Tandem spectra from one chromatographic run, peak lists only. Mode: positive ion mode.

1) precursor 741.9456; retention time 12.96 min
data <- data.frame(productMz = c(696.3912, 697.3352, 224.0673, 210.0773, 228.0380, 583.3180, 242.0268, 211.0475),
  int = c(1000, 231, 115, 77, 44, 37, 31, 22))

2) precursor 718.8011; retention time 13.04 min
data <- data.frame(productMz = c(364.0593, 605.2927, 378.0498, 591.2959, 491.1350, 365.0781, 606.3012, 232.0579, 477.1383, 379.0691, 592.3210, 246.0148, 396.0670, 381.9866),
  int = c(1000, 831, 566, 305, 246, 208, 184, 176, 160, 151, 98, 82, 71, 65))

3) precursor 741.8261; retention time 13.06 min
data <- data.frame(productMz = c(696.4104, 697.3699, 224.0862, 381.1475, 210.0430, 228.0579, 242.0343, 469.1460, 668.4320, 601.4082, 668.2464, 473.1788, 583.2789),
  int = c(1000, 307, 122, 97, 94, 86, 42, 36, 30, 29, 28, 27, 26))

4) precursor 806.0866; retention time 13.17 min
data <- data.frame(productMz = c(383.9969, 645.2815, 545.1552, 646.2221, 384.9887, 786.3719, 266.0212, 546.1274, 402.0367, 787.4022, 725.4525, 283.9943, 417.1296, 785.4246),
  int = c(1000, 803, 340, 244, 171, 156, 135, 80, 65, 56, 54, 54, 42, 34))

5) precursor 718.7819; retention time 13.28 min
data <- data.frame(productMz = c(364.0508, 605.3051, 378.0752, 591.2747, 491.1691, 365.0344, 606.3005, 477.1352, 232.0069, 379.0428, 592.2800, 671.3535, 698.4776, 575.4658),
  int = c(1000, 930, 602, 390, 305, 213, 188, 173, 120, 114, 88, 84, 77, 74))

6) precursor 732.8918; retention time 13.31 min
data <- data.frame(productMz = c(378.0658, 605.2737, 364.0580, 619.3356, 379.0536, 491.1404, 606.2742, 246.0380, 620.2991, 505.1875, 365.0274, 232.0302, 396.0509, 492.1403),
  int = c(1000, 674, 449, 359, 253, 235, 211, 185, 113, 95, 77, 59, 46, 42))

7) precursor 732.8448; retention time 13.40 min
data <- data.frame(productMz = c(378.0211, 605.3094, 364.0349, 619.3058, 379.1014, 491.1287, 606.3199, 246.0610, 620.3462, 365.0508, 505.1508, 264.0287, 232.0553, 607.2262),
  int = c(1000, 753, 623, 492, 294, 282, 206, 162, 153, 115, 87, 68, 64, 42))

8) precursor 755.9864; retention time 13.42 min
data <- data.frame(productMz = c(710.4018, 711.3788, 224.0459, 242.0029, 227.9901, 469.2283, 709.5322, 709.8368, 209.9951),
  int = c(1000, 239, 189, 58, 32, 31, 26, 25, 24))

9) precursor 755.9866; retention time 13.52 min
data <- data.frame(productMz = c(710.4146, 711.3869, 224.0793, 242.0377, 750.6797, 225.1100, 210.1096, 228.0335, 583.3180, 469.1082, 487.1320, 597.3551, 682.4705),
  int = c(1000, 271, 181, 49, 47, 44, 33, 33, 32, 29, 24, 23, 21))

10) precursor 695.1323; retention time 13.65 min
data <- data.frame(productMz = c(348.0378, 349.0602, 379.9964, 480.9521, 309.1958, 602.1881, 675.3200, 521.1251, 381.0336, 366.0659, 505.2614, 350.0570, 542.2111, 603.1886),
  int = c(1000, 115, 102, 80, 77, 52, 51, 49, 47, 46, 42, 37, 31, 23))

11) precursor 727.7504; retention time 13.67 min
data <- data.frame(productMz = c(710.4059, 711.3881, 682.4132, 707.4456, 683.3842, 224.0850, 709.3998, 210.0574),
  int = c(1000, 343, 125, 53, 46, 39, 32, 28))

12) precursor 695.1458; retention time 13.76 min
data <- data.frame(productMz = c(542.2869, 543.2688, 366.0745, 677.4380, 521.1916, 481.0134, 676.4638, 348.0679, 352.0201, 348.9708, 581.1877, 649.4910, 380.1492, 693.4438),
  int = c(1000, 513, 486, 340, 297, 260, 247, 212, 194, 179, 173, 163, 151, 144))

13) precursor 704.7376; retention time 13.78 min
data <- data.frame(productMz = c(364.0296, 591.2606, 688.3604, 477.1282, 365.0286, 592.2450, 232.0293, 643.3004, 660.3433, 478.0784, 382.0751, 642.9756, 685.4050, 366.0168),
  int = c(1000, 833, 666, 327, 183, 177, 162, 149, 116, 82, 65, 54, 50, 49))

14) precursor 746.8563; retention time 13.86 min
data <- data.frame(productMz = c(378.0591, 619.3301, 505.1903, 620.3389, 379.0518, 246.0184, 396.0534, 506.2186, 621.3881, 264.1049, 247.0504, 380.0854, 727.4463, 224.0422),
  int = c(1000, 839, 265, 208, 186, 182, 89, 64, 44, 38, 34, 31, 22, 21))

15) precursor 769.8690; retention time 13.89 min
data <- data.frame(productMz = c(724.4329, 224.0836, 725.4214, 242.0276, 597.3593, 483.1039, 225.0174, 501.1537, 723.6061, 696.4584),
  int = c(1000, 285, 278, 172, 66, 48, 36, 32, 29, 23))

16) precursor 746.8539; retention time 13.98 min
data <- data.frame(productMz = c(378.0582, 619.3293, 505.1632, 620.3427, 379.0359, 246.0044, 396.0468, 392.0369, 506.1907, 364.0841, 263.9630, 380.0667, 634.2903, 523.1419),
  int = c(1000, 730, 255, 242, 236, 201, 89, 89, 59, 56, 42, 38, 32, 30))

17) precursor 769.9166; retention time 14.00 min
data <- data.frame(productMz = c(724.3845, 725.4139, 224.0782, 501.0878, 750.3378, 355.9695, 242.0683, 597.2712, 483.1992, 729.2867, 749.9528, 727.4081, 728.3896, 721.4282),
  int = c(1000, 301, 224, 116, 89, 82, 81, 78, 67, 59, 55, 52, 39, 39))

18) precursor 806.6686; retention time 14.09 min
data <- data.frame(productMz = c(645.2456, 383.9867, 545.1382, 646.2748, 384.9406, 265.9586, 546.1218, 283.9280, 647.2647, 724.3704, 401.9397, 745.4092),
  int = c(1000, 790, 381, 308, 239, 153, 122, 48, 44, 32, 28, 22))

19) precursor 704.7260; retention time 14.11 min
data <- data.frame(productMz = c(625.3231, 364.0205, 591.2803, 428.8900, 477.1286, 429.8359, 444.8923, 626.3303, 592.2465, 365.0319, 354.9272, 685.4177, 370.8875, 379.9648),
  int = c(1000, 899, 888, 561, 339, 312, 307, 286, 190, 186, 142, 137, 120, 118))

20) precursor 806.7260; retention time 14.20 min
data <- data.frame(productMz = c(645.2391, 383.9806, 545.1332, 646.2437, 384.9224, 265.9491, 546.1338, 401.9937, 386.0145, 283.9819, 244.0686, 727.4280, 266.9926, 501.3343),
  int = c(1000, 835, 274, 220, 164, 129, 95, 42, 32, 26, 23, 22, 22, 21))

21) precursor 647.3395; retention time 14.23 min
data <- data.frame(productMz = c(645.4700, 333.1245, 603.2719, 481.2413, 397.2719, 561.1157, 602.3157, 352.9319, 389.0114, 463.0217, 587.3700, 446.2499, 516.2621, 490.1470),
  int = c(1000, 126, 73, 69, 69, 54, 50, 47, 46, 44, 44, 42, 41, 40))

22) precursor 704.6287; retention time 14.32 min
data <- data.frame(productMz = c(364.0168, 591.2393, 477.1364, 365.0668, 381.9962, 592.2246, 231.9827, 479.0536, 377.0990, 232.9283, 234.0071, 496.2482, 478.1212, 362.1779),
  int = c(1000, 658, 174, 165, 110, 106, 85, 44, 43, 41, 39, 38, 37, 32))

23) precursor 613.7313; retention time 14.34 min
data <- data.frame(productMz = c(433.1796, 415.0528, 202.0152, 356.8257, 456.2093, 343.0531, 553.1858, 176.8969, 357.7418, 428.1778, 373.0369, 485.2724, 471.2407, 355.8343),
  int = c(1000, 687, 472, 435, 333, 301, 261, 229, 210, 208, 203, 197, 196, 188))

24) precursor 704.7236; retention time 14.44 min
data <- data.frame(productMz = c(364.0293, 591.2540, 637.3526, 477.1000, 365.0215, 659.2906, 592.2333, 382.0582, 232.0801, 593.2936, 249.9642, 478.0662, 645.3343, 687.4443),
  int = c(1000, 935, 480, 365, 181, 120, 112, 102, 98, 64, 55, 46, 45, 42))

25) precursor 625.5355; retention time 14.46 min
data <- data.frame(productMz = c(534.2796, 369.1188, 606.8469, 608.3998, 531.2722, 485.8970, 463.0551, 605.5972, 561.1468, 326.0225, 407.9904, 403.0579, 581.0532, 535.1823),
  int = c(1000, 356, 244, 242, 239, 230, 226, 218, 207, 205, 145, 143, 141, 127))

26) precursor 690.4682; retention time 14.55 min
data <- data.frame(productMz = c(577.2021, 350.0733, 364.0528, 463.0671, 368.0439, 517.1329, 503.1324, 258.8294, 350.9653, 449.0884, 455.0805, 381.1787, 671.5545, 578.2353),
  int = c(1000, 768, 460, 311, 228, 191, 175, 174, 164, 157, 126, 124, 118, 117))

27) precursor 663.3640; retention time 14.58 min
data <- data.frame(productMz = c(631.3697, 489.2581, 336.0280, 449.0741, 495.1851, 607.2851, 549.2165, 283.2404, 380.0685, 311.0927, 645.3638, 632.3300, 404.9891, 496.0624),
  int = c(1000, 586, 566, 527, 505, 487, 353, 328, 328, 323, 303, 266, 266, 265))

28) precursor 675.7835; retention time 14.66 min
data <- data.frame(productMz = c(541.2663, 418.9828, 389.0008, 657.3790, 658.3906, 389.9658, 542.1799, 419.9756, 645.3131, 284.9415, 646.3275, 563.2053, 390.9818, 335.9885),
  int = c(1000, 760, 527, 300, 297, 209, 167, 146, 144, 109, 75, 70, 68, 58))

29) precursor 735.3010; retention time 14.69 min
data <- data.frame(productMz = c(653.3067, 501.1893, 519.1952, 654.3268, 502.1859, 385.1508, 520.1930, 655.3589, 652.6610, 533.1935, 517.1389, 503.2547, 515.2103, 635.1774),
  int = c(1000, 819, 548, 396, 301, 211, 159, 87, 82, 74, 68, 63, 46, 37))

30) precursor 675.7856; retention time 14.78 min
data <- data.frame(productMz = c(336.0447, 418.9883, 388.9804, 563.1443, 350.0070, 585.4081, 463.0978, 657.4230, 656.3618, 487.1597, 564.2789, 462.1155, 541.0869, 617.3638),
  int = c(1000, 782, 541, 500, 420, 343, 337, 290, 287, 283, 238, 228, 219, 211))

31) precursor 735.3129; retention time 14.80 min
data <- data.frame(productMz = c(716.3340, 654.2674, 502.1812, 717.5023, 519.0917, 673.3032, 518.1539, 503.2277, 653.8669, 501.2973, 520.3331, 655.2684, 654.4109, 715.4365),
  int = c(1000, 314, 182, 170, 154, 154, 151, 135, 120, 119, 96, 94, 90, 87))

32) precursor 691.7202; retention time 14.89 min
data <- data.frame(productMz = c(577.2628, 350.0185, 578.2420, 364.0175, 686.3529, 463.0479, 309.1467, 685.3379, 350.9359, 515.2714, 496.0531, 491.1171, 477.1446, 687.5709),
  int = c(1000, 434, 403, 301, 172, 171, 151, 130, 95, 92, 89, 86, 85, 84))

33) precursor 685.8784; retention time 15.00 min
data <- data.frame(productMz = c(668.4331, 666.4464, 683.3861, 641.3044, 642.3969, 312.0531, 669.4493, 359.0526, 640.3969, 654.2094, 681.3967, 665.4700, 654.4341, 522.1151),
  int = c(1000, 444, 429, 378, 259, 219, 216, 208, 177, 168, 114, 114, 106, 104))

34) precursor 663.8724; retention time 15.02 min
data <- data.frame(productMz = c(607.3029, 551.2517, 552.2002, 495.1396, 608.2599, 496.1386),
  int = c(1000, 896, 316, 274, 257, 205))

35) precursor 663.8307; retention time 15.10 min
data <- data.frame(productMz = c(607.3536, 551.2467, 495.1532, 552.2218, 608.2839, 496.1613),
  int = c(1000, 863, 343, 341, 305, 212))

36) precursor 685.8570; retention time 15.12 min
data <- data.frame(productMz = c(668.3913, 669.1605, 683.3881, 629.3033, 615.3756, 402.2092, 665.5979, 640.1770, 667.5880, 666.4274, 419.1480, 667.2405, 384.1778, 513.1788),
  int = c(1000, 270, 206, 152, 129, 123, 105, 103, 90, 84, 78, 72, 54, 45))

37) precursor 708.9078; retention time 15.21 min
data <- data.frame(productMz = c(663.3819, 664.3636, 607.3477, 608.3455, 551.2524, 552.2671),
  int = c(1000, 404, 387, 226, 65, 47))

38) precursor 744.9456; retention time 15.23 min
data <- data.frame(productMz = c(663.3696, 664.3774, 607.2808, 665.2861, 666.3776, 608.3760, 665.4440, 514.1470, 551.1755, 609.0168, 662.7402, 676.4057, 697.2718),
  int = c(1000, 544, 205, 67, 41, 39, 37, 33, 26, 24, 23, 23, 21))

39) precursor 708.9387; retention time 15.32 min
data <- data.frame(productMz = c(663.3929, 664.3517, 607.2990, 608.3307, 551.1653, 552.2159),
  int = c(1000, 362, 334, 178, 47, 28))

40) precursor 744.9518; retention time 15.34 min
data <- data.frame(productMz = c(663.4134, 664.3834, 607.2788, 665.3272, 608.2220, 609.2101),
  int = c(1000, 443, 137, 121, 66, 27))

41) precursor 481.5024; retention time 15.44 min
data <- data.frame(productMz = c(355.0619, 356.0901, 325.0732, 465.1448, 453.2266),
  int = c(1000, 207, 163, 23, 21))

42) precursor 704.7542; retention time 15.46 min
data <- data.frame(productMz = c(364.0103, 591.2482, 365.0299, 339.2588, 476.9944, 592.2411, 249.9625, 477.1538, 503.0987, 231.9806, 366.0295, 340.1780, 351.1017, 623.1780),
  int = c(1000, 761, 429, 268, 138, 134, 125, 90, 79, 76, 73, 66, 65, 62))

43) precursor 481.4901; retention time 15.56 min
data <- data.frame(productMz = c(355.0522, 465.0478, 282.9594, 356.0477, 400.1156, 340.2429, 226.8437, 325.0732, 195.0219, 437.4596, 426.0214, 294.9597, 329.9592, 454.3647),
  int = c(1000, 680, 500, 417, 372, 277, 238, 230, 203, 199, 145, 138, 80, 64))

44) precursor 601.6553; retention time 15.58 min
data <- data.frame(productMz = c(349.0226, 349.9855, 415.1137, 544.4286, 562.8799, 220.7722, 319.2102, 177.0831, 540.6472, 546.1916, 459.1397, 265.0843, 471.0412, 310.0536),
  int = c(1000, 292, 266, 204, 172, 155, 137, 136, 127, 118, 113, 112, 110, 110))

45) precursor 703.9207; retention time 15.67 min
data <- data.frame(productMz = c(364.0023, 591.2248, 569.2964, 418.9864, 388.9695, 685.4224, 701.4204, 364.9702, 477.1187, 232.0424, 478.1223, 592.2027, 684.3933, 419.9204),
  int = c(1000, 710, 604, 454, 379, 280, 215, 213, 212, 176, 129, 129, 125, 108))

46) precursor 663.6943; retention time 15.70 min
data <- data.frame(productMz = c(551.1940, 607.2928, 549.2157, 552.1855, 336.0268, 495.1105, 608.3333, 449.0858, 315.0224, 536.2101, 481.0945, 534.4001, 551.8352, 495.9294),
  int = c(1000, 595, 404, 352, 259, 208, 202, 140, 87, 83, 79, 67, 59, 58))

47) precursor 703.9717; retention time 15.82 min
data <- data.frame(productMz = c(364.0399, 591.1994, 684.4835, 477.0884, 592.3871, 382.0284, 478.1186, 231.8559, 365.0289, 590.9537, 574.5216, 363.3141, 383.0307, 685.2717),
  int = c(1000, 756, 195, 178, 164, 164, 146, 139, 135, 95, 87, 81, 77, 77))

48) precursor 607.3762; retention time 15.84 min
data <- data.frame(productMz = c(423.0242, 589.3297, 451.0989, 509.1888, 352.9888, 423.9937, 367.0531, 482.0768, 605.3635, 452.1507, 436.9853, 339.0649, 590.1771, 354.0454),
  int = c(1000, 971, 695, 667, 593, 334, 261, 223, 212, 202, 202, 191, 190, 190))

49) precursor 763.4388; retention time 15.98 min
data <- data.frame(productMz = c(681.4237, 682.3844, 683.3977, 561.1684, 680.7843, 251.0395, 547.2922),
  int = c(1000, 557, 141, 45, 45, 22, 20))

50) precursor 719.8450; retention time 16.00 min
data <- data.frame(productMz = c(364.0301, 701.5538, 297.2097, 708.3657, 717.3255, 605.3228, 513.0531, 283.1468, 294.9906, 516.1158, 585.4281, 546.3033, 591.2796, 640.1003),
  int = c(1000, 544, 476, 398, 398, 347, 314, 311, 299, 281, 255, 249, 234, 210))

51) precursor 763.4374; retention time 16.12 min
data <- data.frame(productMz = c(682.3861, 681.3304, 683.3951, 683.0061, 482.2887, 681.5622, 481.2112, 761.5613, 684.4417, 558.2269, 562.2625, 643.5220, 703.3739, 237.0529),
  int = c(1000, 162, 137, 80, 79, 66, 65, 61, 56, 54, 52, 51, 48, 47))

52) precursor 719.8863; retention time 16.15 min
data <- data.frame(productMz = c(363.9241, 674.4080, 701.3970, 639.0541, 672.3358, 422.0227, 246.9783, 503.1291, 700.3342, 634.4713, 641.3345, 673.3050, 539.1469, 676.4281),
  int = c(1000, 933, 745, 696, 653, 639, 598, 519, 499, 490, 487, 442, 397, 390))

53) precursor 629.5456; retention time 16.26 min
data <- data.frame(productMz = c(317.0178, 415.0620, 585.1785, 611.0535, 417.0508, 415.9705, 373.0272, 583.8657, 610.6494, 317.1149, 312.8656, 318.1050, 611.4108, 326.9595),
  int = c(1000, 824, 551, 361, 317, 295, 276, 253, 229, 220, 211, 168, 166, 138))

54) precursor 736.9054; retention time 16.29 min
data <- data.frame(productMz = c(538.3789, 456.1761, 556.4214, 539.3564, 480.1971, 457.1849, 474.2602, 574.4772, 276.1467, 558.4749, 280.1632, 475.2580, 498.1528, 259.1117),
  int = c(1000, 819, 582, 479, 441, 347, 303, 273, 171, 160, 121, 119, 107, 83))

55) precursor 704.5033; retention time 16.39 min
data <- data.frame(productMz = c(364.0135, 591.3013, 477.1261, 592.2632, 364.9450, 349.9832, 495.1717, 592.4395, 485.1155, 327.9594, 478.0976, 685.3562, 232.0820, 211.0217),
  int = c(1000, 590, 195, 90, 88, 84, 71, 59, 58, 54, 48, 44, 44, 43))

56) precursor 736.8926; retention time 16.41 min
data <- data.frame(productMz = c(538.4154, 556.3956, 456.1851, 539.4041, 574.4890, 558.3688, 480.2326, 574.2216, 474.3476, 559.4765, 510.3526, 457.1825, 276.2495, 280.1418),
  int = c(1000, 504, 352, 294, 178, 177, 166, 165, 140, 128, 116, 105, 103, 98))

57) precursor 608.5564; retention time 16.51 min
data <- data.frame(productMz = c(226.9005, 228.9286, 442.8466, 352.1469, 551.0846, 570.9909, 314.8973, 290.1156, 179.9282, 543.5221, 552.0745, 444.8934, 527.0403, 577.3651),
  int = c(1000, 411, 390, 253, 216, 215, 213, 188, 150, 145, 140, 135, 126, 118))

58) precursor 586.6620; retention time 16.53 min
data <- data.frame(productMz = c(530.2456, 474.1490, 475.1931, 531.2626),
  int = c(1000, 751, 316, 266))

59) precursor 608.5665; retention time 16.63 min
data <- data.frame(productMz = c(226.8936, 442.9092, 510.0230, 443.8649, 444.9385, 228.9879, 423.1782, 563.4593, 606.3966, 591.3037, 588.7714, 573.4280, 544.2422, 360.9280),
  int = c(1000, 607, 239, 231, 222, 212, 210, 155, 144, 117, 102, 100, 97, 89))

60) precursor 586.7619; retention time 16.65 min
data <- data.frame(productMz = c(474.2199, 530.2294, 531.2830, 475.1450, 476.2151, 571.1783, 567.1666, 370.9322, 517.1158, 568.0845, 323.2102, 329.9911, 371.1457, 503.2718),
  int = c(1000, 914, 363, 303, 167, 111, 110, 109, 106, 106, 94, 88, 87, 69))

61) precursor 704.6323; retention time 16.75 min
data <- data.frame(productMz = c(591.2811, 364.0521, 592.3077, 231.9797, 477.1757, 365.0143, 249.9467, 382.0479, 702.4694, 366.0223, 478.1165, 476.8410, 210.1779, 579.3656),
  int = c(1000, 819, 218, 210, 184, 171, 157, 157, 138, 122, 94, 88, 76, 65))

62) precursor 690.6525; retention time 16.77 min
data <- data.frame(productMz = c(577.2455, 571.3397, 364.0023, 350.0076, 572.2045, 504.0495, 463.0705, 218.0337, 615.4594, 442.8062, 477.0411, 478.1192, 502.8643, 232.0139),
  int = c(1000, 674, 665, 501, 254, 186, 177, 151, 150, 148, 145, 144, 139, 136))

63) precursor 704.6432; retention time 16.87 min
data <- data.frame(productMz = c(363.9938, 591.2313, 477.1660, 232.0026, 365.0213, 592.3433, 249.9506, 524.2433, 621.2976, 350.0338, 309.0750, 635.5052, 559.1508, 478.1825),
  int = c(1000, 717, 675, 343, 243, 224, 185, 133, 105, 86, 83, 81, 79, 78))

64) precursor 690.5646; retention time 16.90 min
data <- data.frame(productMz = c(577.1991, 350.0359, 363.9752, 572.2847, 571.2350, 463.0869, 578.1689, 367.9904, 336.0020, 558.3052, 297.1320, 351.0432, 663.1157, 643.2556),
  int = c(1000, 688, 473, 438, 424, 411, 333, 220, 207, 164, 160, 150, 147, 139))

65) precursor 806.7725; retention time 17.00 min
data <- data.frame(productMz = c(383.9252, 645.2590, 384.9168, 545.1093, 265.9226, 646.2816, 612.8968, 301.9848, 545.2888, 546.0751, 401.9925, 659.3350, 759.4984, 462.2717),
  int = c(1000, 668, 343, 277, 145, 122, 119, 82, 65, 61, 55, 47, 46, 45))

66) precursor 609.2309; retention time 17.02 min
data <- data.frame(productMz = c(226.9063, 442.8706, 228.9280, 525.1255, 444.9323, 507.9862, 228.0345, 445.9087, 589.2106, 526.8966, 554.5458, 443.9409, 524.8420, 545.5842),
  int = c(1000, 487, 439, 278, 257, 230, 172, 154, 139, 138, 138, 119, 114, 90))

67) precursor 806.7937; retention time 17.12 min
data <- data.frame(productMz = c(383.9849, 645.2398, 545.1589, 646.2006, 384.9865, 265.9823, 782.8035, 546.1865, 734.2101, 786.7228, 561.3655, 435.0530, 266.9497, 716.8028),
  int = c(1000, 995, 431, 267, 259, 160, 88, 81, 64, 49, 48, 48, 47, 43))

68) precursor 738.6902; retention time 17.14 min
data <- data.frame(productMz = c(558.4227, 276.1094, 576.4581, 559.4890, 259.0858, 560.5388, 300.2043, 577.4592, 561.3976, 691.5771, 277.2045, 338.2094, 655.3292, 709.5632),
  int = c(1000, 303, 225, 220, 200, 184, 98, 60, 53, 44, 42, 40, 40, 34))

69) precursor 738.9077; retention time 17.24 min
data <- data.frame(productMz = c(558.4293, 276.1657, 559.4473, 576.4343, 560.5106, 259.1508, 577.4391, 300.1741, 277.1496, 294.1376, 561.3931, 396.2213, 708.5576, 736.4569),
  int = c(1000, 596, 428, 417, 311, 246, 197, 142, 80, 64, 59, 57, 43, 42))

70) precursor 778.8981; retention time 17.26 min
data <- data.frame(productMz = c(496.2266, 760.6193, 696.3964, 463.0822, 598.5212, 497.2723, 761.4541, 659.2886, 617.4479, 599.3904, 616.5052, 731.1631, 660.3513, 580.4905),
  int = c(1000, 399, 289, 235, 234, 231, 214, 173, 169, 169, 158, 147, 140, 136))

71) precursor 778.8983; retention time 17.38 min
data <- data.frame(productMz = c(496.1332, 616.5970, 760.5878, 684.5532, 497.2970, 659.5782, 348.0065, 733.4288, 598.4474, 713.2726, 731.8108, 551.2408, 741.3031, 243.9280),
  int = c(1000, 690, 356, 292, 278, 210, 209, 190, 162, 154, 141, 110, 107, 107))

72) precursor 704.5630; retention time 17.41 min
data <- data.frame(productMz = c(591.3046, 363.9584, 477.1231, 365.0396, 592.3125, 563.3046, 694.2420, 478.1529, 656.4604, 249.9628, 503.1571, 291.1156, 564.4948, 350.1491),
  int = c(1000, 679, 273, 223, 128, 125, 120, 115, 76, 69, 66, 63, 62, 59))

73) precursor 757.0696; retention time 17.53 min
data <- data.frame(productMz = c(738.5178, 739.5591, 576.4363, 577.3755, 558.3987, 737.5807, 594.4117, 559.4541),
  int = c(1000, 462, 331, 111, 67, 54, 22, 22))

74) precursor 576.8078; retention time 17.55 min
data <- data.frame(productMz = c(558.4888, 276.1492, 494.2421, 564.0841, 259.1104, 396.0594, 559.5532, 559.1736, 252.8039, 556.3970, 321.2721, 174.9432, 277.0536, 575.3030),
  int = c(1000, 309, 244, 207, 191, 169, 148, 136, 130, 126, 108, 98, 92, 89))

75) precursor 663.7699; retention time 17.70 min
data <- data.frame(productMz = c(607.3151, 551.2542, 552.1692, 495.1039, 607.0044, 276.8970, 644.4288, 496.1466, 510.2389, 608.1476, 549.2481, 587.0840, 380.8343, 353.9105),
  int = c(1000, 507, 317, 205, 99, 92, 74, 72, 55, 55, 49, 46, 39, 37))

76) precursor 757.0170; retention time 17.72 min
data <- data.frame(productMz = c(738.4985, 739.5552, 576.4033, 577.4672, 558.4222, 737.8887, 736.3755, 576.5367, 738.9576, 559.5457, 736.5889, 737.5211, 656.7957, 553.1174),
  int = c(1000, 428, 329, 113, 69, 53, 41, 40, 38, 33, 32, 30, 27, 26))

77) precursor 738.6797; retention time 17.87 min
data <- data.frame(productMz = c(558.4966, 576.3513, 560.4586, 566.3690, 456.1783, 665.9604, 561.4598, 538.3237, 277.2093, 666.4615, 724.4691, 718.2094, 710.8342, 528.4603),
  int = c(1000, 277, 245, 209, 197, 191, 188, 176, 164, 159, 157, 150, 146, 145))

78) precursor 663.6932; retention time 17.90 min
data <- data.frame(productMz = c(607.3037, 551.2328, 495.1483, 496.1441, 608.3125, 549.1788, 552.1201, 562.7405, 536.6857, 219.0224, 552.9924, 335.9489, 238.8967, 552.4077),
  int = c(1000, 755, 250, 240, 222, 203, 149, 76, 75, 71, 68, 66, 62, 60))

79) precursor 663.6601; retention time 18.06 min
data <- data.frame(productMz = c(551.1775, 607.2013, 552.2812, 549.1514, 495.1648, 608.3620, 361.1782, 607.4409, 285.0538, 601.5229, 473.2722, 334.1777, 496.1186, 564.2092),
  int = c(1000, 548, 331, 197, 192, 191, 153, 120, 110, 88, 72, 64, 56, 55))

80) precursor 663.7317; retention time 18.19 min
data <- data.frame(productMz = c(607.2719, 551.2355, 495.0778, 647.3629, 552.2368, 608.0986, 496.0339, 606.2714, 335.9496, 615.1784, 549.3654, 621.1899, 334.0845, 608.3958),
  int = c(1000, 535, 356, 217, 154, 118, 85, 80, 75, 65, 61, 59, 57, 55))

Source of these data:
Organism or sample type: Fungi
Acquired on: amaZon X
Preparation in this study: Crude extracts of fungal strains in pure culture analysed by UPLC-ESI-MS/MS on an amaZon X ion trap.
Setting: root endosphere isolate
Material: crude extract of pure fungal culture
Method: UPLC-ESI-MS/MS, amaZon X
Data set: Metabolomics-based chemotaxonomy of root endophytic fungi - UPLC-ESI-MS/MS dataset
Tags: Endophytes, Fungi
